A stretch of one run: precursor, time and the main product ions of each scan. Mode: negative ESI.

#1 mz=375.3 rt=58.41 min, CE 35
170.2(6);
232.8(9);
270.1(12);
272.8(5);
290.9(8);
306.0(11);
307.6(16);
312.8(5);
316.8(7);
328.7(43);
329.7(19);
330.7(100);
332.0(14);
332.8(9);
338.2(8);
340.9(6);
357.0(7);
373.5(13);
375.5(7)

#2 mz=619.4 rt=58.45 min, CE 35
255.4(20);
281.3(17);
351.0(18);
398.9(15);
429.3(16);
445.3(10);
461.3(11);
483.0(61);
484.2(20);
532.1(19);
534.8(15);
535.8(23);
549.6(22);
550.7(78);
551.9(17);
552.5(36);
564.0(22);
571.5(43);
572.3(26);
573.1(90);
573.7(100);
574.4(33);
576.9(19);
581.8(14);
583.2(15);
599.3(21);
601.1(44);
617.7(16)

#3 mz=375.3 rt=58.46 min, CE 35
198.1(7);
229.2(6);
232.4(10);
235.1(5);
271.1(8);
289.8(6);
305.9(6);
306.8(5);
309.0(12);
315.7(11);
328.0(13);
328.7(31);
329.6(30);
330.8(100);
332.0(11);
332.6(11);
340.7(12);
342.2(6);
345.2(7);
356.4(8);
357.3(5);
359.2(8);
372.8(9);
375.3(13)

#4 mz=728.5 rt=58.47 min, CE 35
253.3(8);
267.2(94);
268.3(8);
281.3(51);
282.3(7);
295.2(8);
379.8(8);
464.2(4);
478.3(11);
483.2(11);
592.1(7);
600.4(5);
601.3(5);
650.9(11);
659.2(100);
660.3(45);
661.3(17);
667.1(11);
668.1(25);
682.3(4);
684.6(4);
709.9(36)

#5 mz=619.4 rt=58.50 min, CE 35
280.8(8);
288.9(10);
289.8(9);
351.1(9);
397.1(14);
430.8(6);
444.1(14);
466.3(6);
483.1(42);
483.7(16);
506.3(11);
519.3(11);
531.6(12);
533.4(6);
534.8(17);
550.7(100);
551.7(30);
552.9(24);
558.9(9);
559.6(6);
562.1(10);
562.8(7);
573.0(23);
573.7(89);
575.0(27);
584.1(16);
585.4(22);
596.5(20)

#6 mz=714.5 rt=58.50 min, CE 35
255.3(41);
256.4(7);
277.1(40);
278.4(12);
279.3(100);
280.3(13);
452.2(19);
473.4(4);
666.7(4);
671.1(15)

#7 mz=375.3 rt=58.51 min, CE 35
133.0(7);
170.3(6);
220.8(5);
231.9(10);
281.2(6);
286.0(6);
286.9(5);
289.9(10);
291.1(68);
306.0(29);
306.7(9);
318.8(5);
328.9(63);
329.9(64);
330.9(100);
332.0(14);
333.0(17);
339.0(9);
340.0(5);
342.1(8);
355.1(22);
357.2(15);
358.0(21);
366.0(7);
373.5(7);
375.0(18);
375.6(12)

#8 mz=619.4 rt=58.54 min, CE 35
325.0(25);
354.9(10);
407.2(11);
419.2(15);
427.8(11);
431.2(17);
461.0(12);
462.2(11);
463.7(27);
483.1(100);
484.0(50);
500.0(12);
517.0(12);
538.1(23);
549.5(42);
550.7(95);
551.9(36);
552.9(11);
560.5(14);
573.2(58);
574.1(77);
576.6(18);
581.7(13);
586.5(13);
589.8(12);
590.8(22);
599.4(18);
609.6(39)

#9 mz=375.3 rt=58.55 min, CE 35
219.1(6);
231.9(9);
233.2(5);
242.9(8);
274.9(6);
286.9(5);
288.7(4);
289.7(13);
290.9(6);
293.9(6);
306.0(16);
307.3(10);
308.3(7);
313.2(5);
315.3(6);
327.5(5);
328.6(49);
329.7(48);
330.8(100);
332.6(10);
338.4(5);
349.0(5);
355.3(5);
356.5(8);
358.9(9);
373.6(12);
375.4(9)

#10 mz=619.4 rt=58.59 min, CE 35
250.0(7);
319.5(6);
354.0(5);
391.2(7);
395.3(6);
416.0(13);
442.8(11);
460.8(6);
463.1(5);
464.9(24);
483.3(61);
484.1(27);
492.8(12);
507.0(5);
527.9(8);
546.3(6);
550.9(100);
551.9(23);
555.0(7);
560.4(29);
571.9(13);
573.2(18);
574.1(49);
574.7(5);
581.5(5);
598.9(8);
601.6(5);
603.1(5)

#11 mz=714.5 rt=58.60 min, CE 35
255.2(37);
277.2(41);
278.3(11);
279.2(100);
280.3(13);
434.3(5);
452.2(24);
453.2(5);
644.6(7);
671.1(18)

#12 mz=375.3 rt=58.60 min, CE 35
170.1(8);
229.7(8);
242.0(10);
266.1(5);
275.5(5);
283.2(5);
291.0(5);
295.2(14);
305.1(9);
306.7(20);
308.0(16);
317.1(7);
318.7(7);
329.0(42);
330.0(44);
330.8(100);
331.7(42);
332.7(21);
341.0(11);
345.7(7);
357.0(30);
358.2(15);
358.8(4);
373.3(15);
375.4(37)

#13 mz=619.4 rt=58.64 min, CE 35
219.1(9);
286.9(8);
379.2(8);
391.0(8);
431.7(9);
452.4(9);
462.8(15);
475.2(11);
483.2(50);
484.2(49);
495.0(9);
531.9(11);
534.1(21);
541.9(12);
551.0(100);
552.0(40);
552.6(26);
555.1(8);
572.3(52);
573.4(80);
574.2(43);
575.0(14);
575.9(10);
591.2(9);
601.1(10);
601.7(11);
602.3(14);
610.9(12)

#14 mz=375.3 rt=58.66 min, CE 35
232.0(7);
233.2(6);
286.4(4);
290.8(7);
306.0(5);
307.1(19);
318.7(9);
328.8(52);
329.9(23);
330.9(100);
331.9(15);
332.7(13);
355.2(9);
375.3(12)

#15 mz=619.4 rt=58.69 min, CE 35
335.4(12);
337.1(18);
434.5(12);
458.4(36);
461.3(24);
463.1(16);
465.8(24);
466.7(15);
482.6(12);
483.8(60);
505.9(19);
526.0(16);
527.7(25);
534.2(22);
535.5(12);
550.8(100);
551.8(83);
560.2(14);
571.8(30);
573.2(33);
574.0(84);
576.9(20);
586.1(11);
590.8(12);
592.1(12);
596.8(17);
600.4(17);
619.3(15)

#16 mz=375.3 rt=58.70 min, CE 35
232.9(5);
239.7(4);
255.0(6);
280.6(6);
290.6(10);
294.4(4);
299.4(4);
305.1(4);
307.0(11);
313.3(8);
316.9(11);
319.1(5);
328.8(44);
329.9(55);
330.8(100);
332.0(24);
334.9(5);
343.4(8);
357.2(13);
359.0(16);
372.5(4);
375.5(6)

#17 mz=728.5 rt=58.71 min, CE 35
253.4(5);
267.1(95);
268.2(16);
281.2(86);
282.2(10);
295.2(12);
450.2(5);
464.7(6);
478.4(18);
479.4(9);
483.3(10);
592.6(13);
659.2(100);
660.4(57);
661.3(15);
667.2(7);
668.2(20);
681.8(12);
710.2(37)

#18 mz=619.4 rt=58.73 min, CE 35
247.2(19);
317.8(29);
352.6(38);
354.8(20);
381.0(33);
410.2(15);
443.2(20);
466.9(35);
479.3(22);
482.3(15);
483.2(96);
484.3(19);
516.6(17);
534.6(35);
535.5(36);
540.8(47);
549.8(19);
550.8(99);
551.7(41);
557.3(20);
562.0(17);
571.7(44);
573.1(100);
574.0(54);
574.9(19);
590.1(16);
599.3(22);
617.3(31)

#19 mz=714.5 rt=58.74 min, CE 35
255.2(27);
256.4(6);
277.2(39);
278.1(7);
279.2(100);
280.3(9);
452.2(29);
453.3(7);
667.4(6);
671.1(16)

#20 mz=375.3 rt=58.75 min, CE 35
232.2(9);
267.7(13);
271.0(11);
288.7(6);
289.8(22);
290.7(5);
292.2(7);
305.3(6);
306.4(12);
308.9(5);
316.8(5);
328.5(68);
330.1(38);
330.8(100);
331.9(9);
332.6(13);
341.0(8);
345.4(5);
356.1(7);
357.2(13);
358.3(5);
373.1(6);
375.4(18)

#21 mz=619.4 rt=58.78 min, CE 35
185.1(12);
281.6(10);
288.8(26);
353.0(12);
355.7(16);
391.3(21);
395.1(12);
444.2(14);
447.3(16);
458.2(28);
462.5(11);
464.0(10);
464.7(21);
480.6(18);
483.2(67);
484.0(40);
533.8(15);
534.8(20);
548.7(35);
550.1(21);
550.7(81);
551.7(10);
563.8(17);
571.5(16);
573.0(65);
573.9(100);
574.9(18);
599.4(11)

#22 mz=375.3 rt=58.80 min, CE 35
153.2(7);
172.1(6);
173.0(7);
286.7(7);
290.0(7);
291.0(16);
293.0(15);
297.1(9);
303.0(8);
307.0(9);
308.0(18);
316.7(14);
327.4(16);
328.1(8);
328.9(47);
330.1(46);
330.8(100);
331.8(24);
336.3(6);
339.0(10);
341.1(8);
344.8(6);
356.4(7);
358.2(9);
359.2(7);
360.2(7);
373.2(11);
375.2(12)

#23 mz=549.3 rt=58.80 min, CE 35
160.9(5);
218.9(100);
479.1(5);
480.1(9);
480.8(8);
485.0(4);
502.8(23);
503.6(8);
504.8(11)

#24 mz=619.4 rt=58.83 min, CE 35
203.1(32);
218.2(23);
222.8(26);
239.4(20);
291.2(16);
292.3(21);
352.8(22);
398.2(16);
400.8(18);
408.9(26);
477.2(22);
483.2(57);
506.1(25);
517.2(16);
525.6(19);
530.2(19);
537.8(19);
550.6(27);
551.6(89);
552.6(17);
554.2(35);
572.1(39);
573.1(100);
573.9(75);
595.7(23);
599.0(30);
600.2(27);
617.5(29)

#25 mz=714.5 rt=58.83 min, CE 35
255.2(38);
256.4(7);
277.2(42);
278.3(12);
279.2(100);
280.3(13);
452.2(29);
453.2(6);
459.2(4);
473.2(5);
667.1(5);
671.0(16)

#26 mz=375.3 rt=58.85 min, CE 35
115.9(8);
254.2(8);
269.8(6);
277.6(7);
280.2(14);
288.0(6);
289.9(6);
290.9(24);
292.1(8);
293.4(7);
297.0(6);
300.3(8);
306.1(13);
306.8(8);
308.2(8);
318.5(7);
328.7(52);
329.9(85);
330.7(100);
331.8(55);
332.5(12);
345.3(5);
351.6(8);
357.7(11);
358.9(8);
360.7(6);
372.3(6);
375.2(16)

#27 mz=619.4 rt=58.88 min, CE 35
214.2(17);
224.8(9);
232.8(10);
243.9(10);
353.3(8);
397.8(8);
399.1(9);
481.3(13);
482.8(24);
483.5(12);
484.4(15);
504.3(14);
523.7(13);
531.1(14);
533.7(9);
549.4(23);
550.6(70);
551.7(100);
552.5(9);
572.8(69);
573.5(93);
574.2(28);
581.9(9);
586.0(16);
599.0(54);
599.7(9);
601.0(15);
602.2(12)

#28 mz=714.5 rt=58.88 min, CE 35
255.3(36);
256.1(5);
277.2(55);
278.1(8);
279.2(100);
280.2(14);
452.2(17);
453.3(5);
459.0(7);
671.1(13)

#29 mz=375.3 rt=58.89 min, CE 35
196.1(10);
232.2(8);
234.1(6);
242.9(4);
249.3(5);
271.0(5);
289.0(8);
290.9(18);
304.1(5);
305.7(12);
306.9(22);
308.0(13);
312.2(13);
317.1(15);
318.7(16);
321.0(14);
327.8(7);
328.9(42);
329.8(28);
330.8(100);
331.9(36);
332.7(34);
346.1(5);
354.9(13);
356.9(14);
357.9(5);
359.3(6);
375.4(24)

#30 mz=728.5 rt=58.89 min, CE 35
233.9(5);
267.3(100);
268.3(17);
281.2(58);
282.3(9);
295.4(7);
464.5(5);
478.2(18);
479.4(4);
590.8(6);
592.0(6);
659.2(95);
660.2(44);
661.3(10);
667.3(6);
668.2(12);
680.8(9);
682.7(4);
710.1(39)

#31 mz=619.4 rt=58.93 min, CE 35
255.3(18);
257.4(11);
349.0(15);
391.2(13);
409.4(13);
444.4(16);
445.1(19);
458.2(25);
462.8(12);
465.1(18);
474.2(12);
482.8(17);
484.0(19);
515.2(11);
536.0(18);
550.9(82);
551.8(90);
552.9(13);
556.0(26);
561.5(17);
572.1(11);
572.9(55);
573.8(100);
574.8(25);
583.3(11);
599.2(32);
600.2(30);
600.9(36)

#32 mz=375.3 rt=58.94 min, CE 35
173.0(5);
231.9(16);
232.9(7);
237.0(5);
239.8(9);
255.3(4);
270.1(5);
288.9(9);
291.7(8);
305.7(14);
306.6(24);
307.8(9);
316.9(14);
328.6(58);
329.6(94);
330.8(100);
331.7(13);
332.8(61);
339.5(5);
355.0(5);
357.3(11);
358.4(25);
375.0(33)

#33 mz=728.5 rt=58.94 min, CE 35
253.2(5);
267.1(100);
268.0(10);
281.3(62);
295.2(9);
478.3(22);
590.5(11);
592.9(5);
659.2(97);
660.3(36);
661.2(7);
667.2(9);
668.1(23);
669.4(7);
680.4(5);
681.4(7);
682.9(4);
710.0(35)

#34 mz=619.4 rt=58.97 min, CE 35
279.4(7);
281.3(6);
309.2(7);
373.4(6);
435.9(10);
446.0(5);
458.4(6);
464.8(19);
479.4(5);
483.0(22);
507.2(9);
523.8(14);
527.7(5);
536.1(10);
546.0(9);
550.1(8);
551.0(33);
551.8(16);
552.8(16);
559.0(10);
559.7(5);
562.6(6);
572.0(29);
572.8(10);
573.7(100);
575.1(18);
601.1(23);
603.0(8)

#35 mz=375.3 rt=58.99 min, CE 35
116.9(8);
215.6(9);
220.9(5);
232.0(5);
237.0(4);
240.0(7);
243.0(5);
255.1(5);
257.0(7);
277.3(4);
288.0(6);
290.6(9);
291.8(17);
295.1(4);
305.8(22);
316.7(9);
319.2(5);
328.8(38);
330.0(67);
330.8(100);
331.7(29);
332.6(11);
345.2(7);
358.1(15);
359.1(17);
360.3(6);
373.1(18);
375.3(21)

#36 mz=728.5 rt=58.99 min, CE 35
253.2(5);
267.3(100);
268.3(10);
281.3(45);
282.3(11);
295.4(7);
478.2(25);
658.7(11);
659.4(90);
660.3(38);
661.4(19);
667.2(9);
668.2(16);
681.4(4);
682.8(6);
710.0(43)

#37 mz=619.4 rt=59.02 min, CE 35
293.3(13);
350.2(13);
354.9(17);
379.1(12);
380.1(14);
392.4(23);
398.8(13);
431.1(12);
433.4(15);
438.0(20);
445.3(15);
462.9(31);
463.7(17);
482.6(14);
483.5(12);
484.3(23);
505.7(14);
550.8(100);
551.5(78);
552.7(16);
558.0(46);
572.9(49);
573.9(35);
574.8(18);
583.0(18);
587.2(20);
595.3(16);
617.5(18)

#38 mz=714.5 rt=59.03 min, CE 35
255.3(36);
256.4(6);
277.1(38);
278.5(19);
279.3(100);
280.2(14);
452.1(27);
453.3(6);
459.1(4);
644.5(6);
668.4(4);
671.2(11)

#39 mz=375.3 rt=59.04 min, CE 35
122.7(5);
215.0(5);
232.0(6);
256.9(5);
261.3(4);
269.0(5);
284.0(5);
286.6(10);
289.1(7);
290.0(13);
291.1(11);
292.4(7);
306.0(12);
306.7(6);
309.1(7);
311.0(13);
316.0(6);
316.9(14);
328.4(29);
329.7(41);
330.7(100);
331.6(26);
332.8(13);
338.1(8);
356.1(7);
357.0(12);
373.3(8);
375.1(7)

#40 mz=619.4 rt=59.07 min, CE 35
177.1(26);
198.9(24);
281.2(22);
307.1(19);
320.9(21);
357.0(22);
358.0(31);
398.7(22);
432.0(19);
434.8(22);
445.1(18);
458.2(26);
464.8(22);
467.0(29);
484.1(29);
502.4(41);
521.2(25);
530.1(25);
533.7(40);
536.2(41);
550.3(79);
551.8(41);
573.0(100);
573.6(46);
574.4(97);
583.5(32);
599.3(82);
602.1(31)

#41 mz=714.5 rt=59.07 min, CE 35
255.2(44);
256.3(9);
277.2(40);
278.3(8);
279.2(100);
280.3(17);
452.2(31);
459.3(5);
668.2(5);
671.0(16)

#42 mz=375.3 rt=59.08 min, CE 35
163.1(6);
238.7(14);
246.2(5);
254.1(4);
269.1(6);
285.5(5);
287.2(9);
288.9(14);
290.9(8);
305.8(6);
307.1(8);
307.9(31);
309.0(9);
312.2(7);
313.6(9);
315.8(11);
328.9(97);
329.7(41);
330.7(100);
331.7(15);
332.8(33);
339.1(11);
346.2(6);
347.9(10);
355.7(8);
357.3(8);
359.8(18);
375.2(28)

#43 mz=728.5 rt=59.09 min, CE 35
267.2(100);
268.2(12);
281.3(41);
478.3(10);
590.7(6);
659.2(80);
660.2(21);
661.3(11);
667.2(12);
668.2(18);
680.8(7);
710.0(21)

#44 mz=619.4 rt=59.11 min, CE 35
264.2(13);
291.9(10);
307.0(10);
354.1(19);
361.1(12);
372.7(10);
388.3(16);
391.0(26);
445.1(28);
462.4(18);
463.4(41);
473.6(17);
474.5(12);
477.5(24);
482.4(37);
483.5(68);
520.0(11);
540.1(12);
543.7(16);
549.8(14);
551.6(78);
552.9(10);
571.9(37);
573.0(53);
573.7(100);
574.7(26);
600.1(14);
602.2(11)

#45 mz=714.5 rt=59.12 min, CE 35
255.2(54);
256.4(5);
277.2(49);
279.2(100);
280.3(12);
452.3(28);
453.3(5);
671.1(7)

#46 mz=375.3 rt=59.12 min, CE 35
160.8(6);
202.2(5);
236.7(7);
238.8(11);
239.9(9);
246.2(9);
268.1(10);
275.6(5);
287.5(6);
290.0(5);
291.1(21);
302.5(6);
306.3(6);
307.0(16);
317.1(5);
318.8(11);
328.8(39);
329.7(59);
330.7(100);
332.0(24);
332.8(22);
346.9(8);
355.8(13);
356.4(22);
357.3(16);
358.0(15);
358.9(6);
375.1(5)

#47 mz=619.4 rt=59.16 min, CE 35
324.1(8);
352.8(9);
361.5(9);
376.5(7);
397.9(10);
445.4(20);
452.2(6);
457.3(12);
461.6(7);
463.3(19);
467.9(8);
473.5(14);
481.4(10);
483.8(30);
518.4(6);
535.3(17);
537.4(17);
550.7(51);
551.8(16);
553.9(6);
571.8(19);
573.1(35);
573.8(100);
575.2(14);
590.8(6);
596.2(8);
600.0(9);
601.3(21)

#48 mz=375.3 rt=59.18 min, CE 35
245.0(5);
276.7(5);
291.1(4);
294.3(6);
294.9(5);
303.8(8);
305.9(21);
314.6(5);
316.8(27);
318.0(17);
328.0(16);
328.8(61);
329.9(26);
330.8(100);
331.7(42);
332.6(18);
341.1(4);
345.4(12);
355.5(16);
357.3(18);
373.6(5);
375.5(15)

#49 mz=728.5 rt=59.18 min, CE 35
267.2(100);
268.2(9);
281.3(43);
282.3(5);
295.2(7);
478.2(15);
479.0(5);
483.3(5);
590.6(7);
591.7(7);
659.2(71);
660.3(26);
661.1(6);
667.1(8);
668.2(13);
681.2(8);
682.4(6);
710.1(35)

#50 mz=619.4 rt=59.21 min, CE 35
219.0(11);
283.5(12);
307.9(12);
380.3(17);
435.2(14);
445.3(18);
447.0(13);
461.1(13);
463.1(62);
465.1(23);
476.1(14);
482.4(20);
483.9(72);
529.9(18);
533.6(15);
549.9(20);
550.9(83);
551.8(40);
560.4(18);
571.2(12);
573.0(58);
573.9(100);
575.2(42);
598.5(12);
599.1(49);
599.7(18);
601.1(49);
602.8(12)

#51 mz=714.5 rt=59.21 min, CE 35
255.1(43);
277.2(40);
278.1(9);
279.2(100);
280.2(12);
452.3(29);
645.7(6);
667.7(6);
671.0(8)

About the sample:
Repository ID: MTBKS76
